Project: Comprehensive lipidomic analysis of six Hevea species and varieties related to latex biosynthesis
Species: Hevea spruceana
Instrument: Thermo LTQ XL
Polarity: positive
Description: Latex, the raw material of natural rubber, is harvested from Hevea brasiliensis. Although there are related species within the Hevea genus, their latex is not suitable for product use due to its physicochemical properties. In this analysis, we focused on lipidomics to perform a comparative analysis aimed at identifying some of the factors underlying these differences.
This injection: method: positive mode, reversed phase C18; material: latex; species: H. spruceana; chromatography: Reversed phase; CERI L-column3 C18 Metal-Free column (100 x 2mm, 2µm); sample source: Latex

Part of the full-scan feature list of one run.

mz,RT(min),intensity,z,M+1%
209.1,33.21,2.0e3,-,-
223.1,33.22,2.8e3,-,-
350.9,33.25,1.9e3,-,-
431.1,33.25,1.4e3,-,-
282.9,33.28,3.1e3,-,-
221.1,33.29,4.1e3,-,-
341.1,33.30,4.2e3,-,-
359.0,33.30,4.0e3,-,-
255.9,33.36,3.2e3,-,-
341.1,33.37,4.4e3,-,-
221.1,33.37,3.8e3,-,-
281.1,33.37,3.5e3,-,-
299.1,33.38,5.1e3,-,-
341.1,33.42,2.9e3,-,-
429.1,33.43,4.7e3,-,-
341.1,33.46,3.6e3,-,-
221.1,33.47,3.3e3,-,-
203.2,33.47,1.9e3,-,-
1146.6,33.54,2.9e3,-,-
341.1,33.57,3.1e3,-,-
221.1,33.59,4.3e3,-,-
341.1,33.65,4.8e3,-,-
281.0,33.66,4.7e3,-,-
221.1,33.72,3.8e3,-,-
219.1,33.76,1.9e3,-,-
216.6,33.76,1.4e3,-,-
341.1,33.79,3.0e3,-,-
341.1,33.86,4.3e3,-,-
299.1,33.87,5.2e3,-,-
503.1,33.88,4.3e3,-,-
221.1,33.89,3.3e3,-,-
341.1,33.95,3.5e3,-,-
1181.1,33.96,2.2e3,-,-
221.1,34.01,5.1e3,-,-
359.0,34.01,4.7e3,-,-
341.1,34.08,3.6e3,-,-
223.1,34.10,2.5e3,-,-
359.0,34.13,4.4e3,-,-
299.1,34.15,5.3e3,-,-
429.1,34.15,4.6e3,-,-
221.1,34.18,4.8e3,-,-
1146.6,34.20,2.6e3,-,-
299.1,34.23,4.8e3,-,-
341.1,34.30,3.9e3,-,-
299.1,34.33,5.3e3,-,-
246.6,34.40,1.6e3,-,-
255.9,34.43,2.0e3,-,-
359.0,34.44,4.7e3,-,-
299.1,34.49,6.1e3,-,-
341.1,34.49,4.2e3,-,-
415.1,34.51,3.6e3,-,-
225.0,34.51,2.2e3,-,-
219.2,34.54,1.8e3,-,-
221.1,34.57,4.5e3,-,-
1181.1,34.65,1.9e3,-,-
341.1,34.68,3.9e3,-,-
359.0,34.70,3.6e3,-,-
1146.6,34.70,2.4e3,-,-
341.1,34.75,4.3e3,-,-
356.1,34.84,1.9e3,-,-
256.0,34.85,2.2e3,-,-
